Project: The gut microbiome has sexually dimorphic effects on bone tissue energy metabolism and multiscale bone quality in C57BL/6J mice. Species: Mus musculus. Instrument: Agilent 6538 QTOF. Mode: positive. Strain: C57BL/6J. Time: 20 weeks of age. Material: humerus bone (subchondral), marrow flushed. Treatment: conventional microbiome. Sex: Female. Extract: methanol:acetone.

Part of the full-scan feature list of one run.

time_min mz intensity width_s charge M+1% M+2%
5.62 469.772 9.8e3 10 2 35 -
5.62 548.264 7.6e3 11 - - -
5.64 502.284 3.0e4 11 1 30 -
5.64 524.265 8.0e3 11 1 35 -
5.64 135.923 7.5e3 42 - - -
5.68 480.300 1.7e4 11 1 34 -
5.71 478.282 7.9e3 12 - - -
5.73 482.314 5.8e4 12 1 30 6
5.73 504.297 1.5e4 11 1 31 -
5.75 299.115 1.6e4 15 - - -
5.77 454.283 1.9e4 12 1 29 -
5.80 909.534 2.5e4 14 1 53 26
5.80 627.526 2.3e4 14 1 45 17
5.80 887.555 8.0e3 15 1 50 -
5.80 164.925 8.0e3 64 - - -
5.82 491.786 1.0e4 7 2 49 -
5.82 502.253 1.0e4 8 2 66 -
5.84 494.264 4.6e4 8 2 49 -
5.87 449.146 1.2e4 12 - - -
5.87 471.122 1.1e4 14 - - -
5.89 878.557 8.9e3 7 1 67 -
5.91 553.079 1.1e4 11 - - -
5.91 395.097 9.6e3 12 - - -
5.93 473.140 1.0e5 15 1 20 4
5.93 495.123 3.1e4 15 1 24 -
5.93 854.557 9.5e3 8 1 58 -
5.96 451.160 1.2e5 18 - - -
5.96 452.158 2.3e4 18 1 23 -
5.96 790.566 1.3e4 11 - - -
5.98 834.589 2.0e5 7 1 50 22
5.98 856.574 3.3e4 8 1 53 31
5.98 766.560 1.1e4 7 - - -
5.98 852.539 7.7e3 7 - - -
6.00 810.591 2.5e5 7 1 46 20
6.00 828.542 7.5e4 7 1 52 -
6.00 832.571 6.5e4 8 1 50 -
6.00 830.555 5.8e4 8 - - -
6.00 838.623 1.5e4 8 1 48 -
6.00 818.591 1.1e4 8 1 49 -
6.00 886.502 1.0e4 8 1 57 64
6.00 890.528 7.5e3 7 - - -
6.02 806.556 4.5e5 7 1 51 -
6.02 794.591 3.0e4 10 1 47 -
6.02 796.611 2.4e4 10 1 43 -
6.02 792.582 2.2e4 8 1 59 -
6.02 496.215 1.0e4 11 - - -
6.02 820.602 9.1e3 8 - - -
6.05 782.559 3.9e5 10 1 49 -
6.05 804.542 6.9e4 7 1 45 -
6.05 862.498 9.6e3 5 - - -
6.07 124.086 1.2e6 45 - - -
6.07 784.574 1.3e5 10 1 42 -
6.07 768.583 6.5e4 10 1 46 40
6.07 516.277 6.4e4 8 2 48 -
6.09 124.082 1.2e6 38 - - -
6.09 786.592 3.0e5 8 1 47 -
6.09 788.602 1.8e5 7 1 42 15
6.09 506.353 9.7e3 12 - - -
6.12 760.572 9.1e5 7 1 44 -
6.12 758.560 5.1e5 7 1 45 -
6.12 780.546 7.6e4 8 1 53 -
6.12 772.609 3.4e4 8 1 52 -
6.12 840.517 1.8e4 7 1 72 63
6.12 774.621 1.6e4 7 - - -
6.14 746.596 1.7e5 7 1 43 -
6.14 744.582 9.1e4 7 1 39 -
6.14 766.560 1.1e4 5 - - -
6.16 732.542 1.1e5 8 1 47 -
6.16 748.612 6.1e4 5 1 39 -
6.16 718.565 2.6e4 8 1 41 -
6.16 754.523 2.1e4 8 - - -
6.16 730.529 1.2e4 7 - - -
6.16 812.543 1.1e4 5 - - -
6.18 734.557 1.7e6 7 1 43 11
6.18 756.540 2.8e5 8 1 42 -
6.18 478.320 5.1e4 11 1 27 -
6.18 814.497 2.5e4 5 1 49 43
6.18 772.512 1.8e4 8 - - -
6.18 757.047 1.2e4 5 - - -
6.18 395.215 1.0e4 8 - - -
6.18 872.455 8.1e3 8 - - -
6.21 720.580 3.6e5 5 1 41 11
6.21 706.534 1.6e5 7 1 44 -
6.21 742.562 5.1e4 7 1 44 -
6.21 728.509 2.8e4 7 1 48 -
6.23 692.552 2.5e4 4 - - -
6.23 174.143 1.2e4 10 - - -
6.27 538.293 5.4e4 8 2 46 -
6.27 546.279 8.9e3 5 - - -
6.30 535.811 7.9e3 7 - - -
6.32 427.292 1.6e4 5 - - -
6.34 853.574 1.5e4 5 1 49 43
6.39 135.923 9.2e3 64 - - -
6.39 164.925 8.0e3 20 - - -
6.43 107.965 8.4e3 22 - - -
6.48 100.953 4.2e4 34 - - -
6.50 560.300 4.8e4 7 2 58 -
6.50 557.825 7.6e3 7 - - -
6.55 837.666 4.1e4 11 1 48 21
6.57 813.673 3.4e5 7 1 49 -
6.57 815.688 2.0e5 8 1 45 13
6.57 835.654 7.2e4 7 1 49 -
6.57 435.302 3.1e4 10 2 55 -
6.57 398.332 2.8e4 7 - - -
6.57 399.339 2.4e4 10 - - -
6.57 436.304 1.9e4 10 2 55 -
6.57 398.839 1.5e4 7 - - -
6.57 399.847 1.3e4 10 - - -
6.57 799.657 7.8e3 7 - - -
6.59 787.655 2.1e5 8 1 50 15
6.59 811.661 1.9e5 8 1 52 -
6.59 809.641 5.1e4 8 1 50 -
6.59 833.645 4.0e4 7 1 51 -
6.59 801.674 2.8e4 8 1 50 -
6.59 434.301 2.5e4 8 2 55 -
6.59 785.646 1.8e4 7 1 48 -
6.59 433.294 9.6e3 7 - - -
6.59 111.940 8.5e3 25 - - -
6.61 385.328 3.0e4 8 2 44 -
6.61 422.296 1.1e4 7 - - -
6.64 759.633 1.0e5 10 1 51 14
6.64 705.582 7.6e4 5 1 42 -
6.64 781.615 2.5e4 10 1 44 -
6.64 371.313 1.4e4 5 - - -
6.66 731.601 2.2e5 7 1 43 12
6.66 753.577 5.4e4 7 1 41 -
6.66 394.261 1.1e4 5 - - -
6.66 729.579 1.1e4 7 - - -
6.68 357.294 2.3e4 7 - - -
6.68 453.838 9.7e3 7 - - -
6.71 703.569 1.1e6 7 1 42 11
6.71 725.546 2.6e5 7 1 43 9
6.71 343.281 9.9e4 7 2 44 -
6.71 184.070 7.6e4 10 - - -
6.71 380.246 4.6e4 7 2 40 -
6.71 264.262 3.7e4 8 - - -
6.71 582.319 3.6e4 10 2 51 -
6.71 370.241 2.5e4 8 2 43 -
6.71 371.239 2.0e4 7 2 48 -
6.71 731.525 1.8e4 4 - - -
6.71 400.758 1.8e4 7 2 46 -
6.71 701.551 1.6e4 7 - - -
6.71 502.494 1.6e4 7 - - -
6.71 783.503 1.4e4 5 - - -
6.71 363.268 1.1e4 8 2 68 -
6.71 793.532 9.8e3 7 - - -
6.71 579.838 9.0e3 7 - - -
6.71 795.463 8.5e3 5 - - -
6.71 265.269 8.2e3 7 - - -
6.71 810.522 8.2e3 10 1 80 -
6.71 447.327 7.8e3 11 - - -
6.71 793.464 7.7e3 7 - - -
6.73 379.243 2.9e4 7 - - -
6.73 689.554 1.5e4 5 - - -
6.73 372.238 8.4e3 7 - - -
6.73 399.756 8.3e3 7 - - -
6.77 719.563 3.9e4 7 1 38 -
6.84 111.943 8.4e3 20 - - -
6.84 107.965 7.6e3 41 - - -
6.86 100.953 4.6e4 99 - - -
6.86 124.963 2.6e4 139 - - -
6.86 133.928 1.9e4 97 - - -
6.93 568.330 5.8e4 7 1 33 -
6.93 604.326 2.6e4 7 2 61 -
6.93 590.311 1.8e4 7 1 41 -
6.93 126.961 1.2e4 94 - - -
6.93 570.346 7.3e3 7 - - -
6.96 524.361 2.2e5 5 1 29 6
6.96 546.344 7.2e4 7 1 29 -
6.96 544.330 3.2e4 7 1 29 -
6.96 101.962 9.4e3 45 - - -
6.96 562.318 7.5e3 5 - - -
6.98 522.348 4.0e4 8 1 32 -
7.02 496.331 3.5e5 7 1 26 5
7.02 518.318 1.1e5 7 1 28 29
7.02 104.104 5.9e4 12 1 6 -
7.02 312.027 1.4e4 12 - - -
7.02 534.291 9.8e3 7 - - -
7.02 314.027 9.2e3 11 - - -
7.02 542.319 8.9e3 10 - - -
7.02 102.951 8.1e3 127 - - -
7.05 267.642 2.4e4 7 2 31 -
7.09 510.383 1.1e4 7 - - -
7.11 626.342 1.8e4 7 2 53 -
7.16 482.353 4.0e4 7 - - -
7.16 504.336 1.0e4 7 - - -
7.21 131.927 2.3e4 106 - - -
7.32 648.352 1.3e4 7 2 67 -
7.32 439.900 7.4e3 7 - - -
7.43 111.940 8.0e3 15 - - -
7.50 118.907 8.8e3 106 - - -
7.50 670.365 7.9e3 8 2 78 -
7.52 454.572 1.0e4 7 - - -
7.57 114.955 7.7e3 155 - - -
7.66 230.884 1.1e4 113 - - -
7.68 101.948 7.4e4 334 - - -
7.70 188.914 2.2e4 86 - - -
7.73 214.915 1.7e4 79 - - -
7.77 126.961 8.1e3 45 - - -
7.77 114.914 8.1e3 83 - - -
7.89 238.997 8.0e3 26 - - -
7.95 136.927 2.7e4 312 - - -
8.05 498.604 8.8e3 8 - - -
8.16 113.961 1.3e4 244 - - -
8.20 122.961 7.7e4 291 - - -
8.20 118.919 2.5e4 346 - - -
8.23 513.271 7.5e3 7 3 96 -
8.43 527.951 9.4e3 7 3 67 -
8.52 109.940 7.2e4 287 - - -
8.59 542.627 8.1e3 7 3 80 -
8.75 557.299 8.0e3 7 3 66 -
8.86 112.954 7.7e3 210 - - -
9.29 138.101 2.1e4 150 - - -
9.73 138.097 2.0e4 26 - - -
11.00 156.887 7.2e3 372 - - -
13.18 138.097 9.8e3 27 - - -
14.11 138.101 8.8e3 42 - - -
14.61 138.101 8.8e3 42 - - -
17.65 194.932 1.1e4 278 - - -
17.69 113.006 1.1e4 300 - - -
17.83 106.001 7.2e4 421 - - -
18.37 140.956 9.6e3 266 - - -
18.72 131.927 8.7e3 203 - - -
18.74 104.005 3.4e4 285 - - -
18.96 112.954 1.3e4 193 - - -
18.96 120.968 8.6e3 34 - - -
19.01 131.999 2.2e4 304 - - -
19.06 141.953 1.0e4 59 - - -
19.15 115.956 8.6e3 195 - - -
19.21 122.961 1.1e5 206 - - -
19.21 120.964 7.6e3 7 - - -
19.26 113.961 1.7e4 200 - - -
19.28 109.940 1.0e5 204 1 6 -
19.33 123.962 9.0e3 192 - - -
19.33 107.947 7.6e3 189 - - -
19.42 100.953 9.0e3 242 - - -
19.44 141.953 1.1e4 65 - - -
19.62 124.082 1.8e4 16 - - -
19.71 100.928 7.8e3 188 - - -
19.74 120.968 8.6e3 30 - - -
19.96 120.964 7.3e3 12 - - -
20.58 141.957 7.9e3 12 - - -
21.96 164.925 1.1e4 34 - - -
22.10 107.965 4.3e4 26 - - -
22.19 124.086 1.7e6 23 1 8 -
22.21 138.101 2.0e5 30 1 10 -
22.21 152.115 3.2e4 26 1 9 -
22.26 147.087 1.3e4 30 - - -
22.28 166.128 1.9e4 27 1 16 -
22.28 437.190 8.8e3 41 - - -
22.32 217.103 1.3e4 74 - - -
22.37 184.883 1.0e4 34 - - -
22.48 243.936 1.2e4 50 - - -
22.53 284.326 1.8e4 65 - - -
22.69 218.915 1.2e4 109 - - -
22.69 226.152 8.3e3 83 - - -
22.73 137.106 1.8e4 157 - - -
22.76 139.100 7.5e3 8 - - -
22.80 166.128 8.2e3 30 - - -
22.82 216.918 3.3e4 123 - - -
22.82 200.950 1.4e4 119 - - -
22.89 336.925 9.4e3 63 - - -
22.89 352.890 9.2e3 121 - - -
22.96 166.133 7.5e3 11 - - -
23.05 472.898 8.4e3 113 - - -
23.10 420.882 1.1e4 48 - - -
23.10 404.912 8.0e3 90 - - -
23.14 336.918 7.6e3 18 - - -
23.37 540.878 1.1e4 35 - - -
23.44 608.866 1.3e4 116 - - -
23.46 760.812 1.0e4 105 - - -
23.60 540.878 9.5e3 10 - - -
23.60 744.839 7.8e3 18 - - -
23.64 676.854 9.5e3 108 - - -
23.66 896.785 7.9e3 98 - - -
23.66 744.848 7.3e3 34 - - -
23.66 404.905 7.3e3 14 - - -
23.69 692.827 1.1e4 117 - - -
23.71 828.802 9.0e3 102 - - -
23.73 1110.776 9.2e3 69 - - -
23.76 166.128 7.5e3 54 - - -
23.78 702.859 2.5e4 75 - - -
23.78 1042.791 1.1e4 72 - - -
23.78 744.839 7.9e3 20 - - -
23.82 624.837 1.1e4 114 - - -
23.82 217.103 9.6e3 61 - - -
24.05 217.097 9.2e3 14 - - -
24.05 540.887 7.8e3 34 - - -
24.21 702.850 1.8e4 7 - - -
24.53 702.859 1.6e4 26 - - -
24.55 702.850 1.6e4 10 - - -
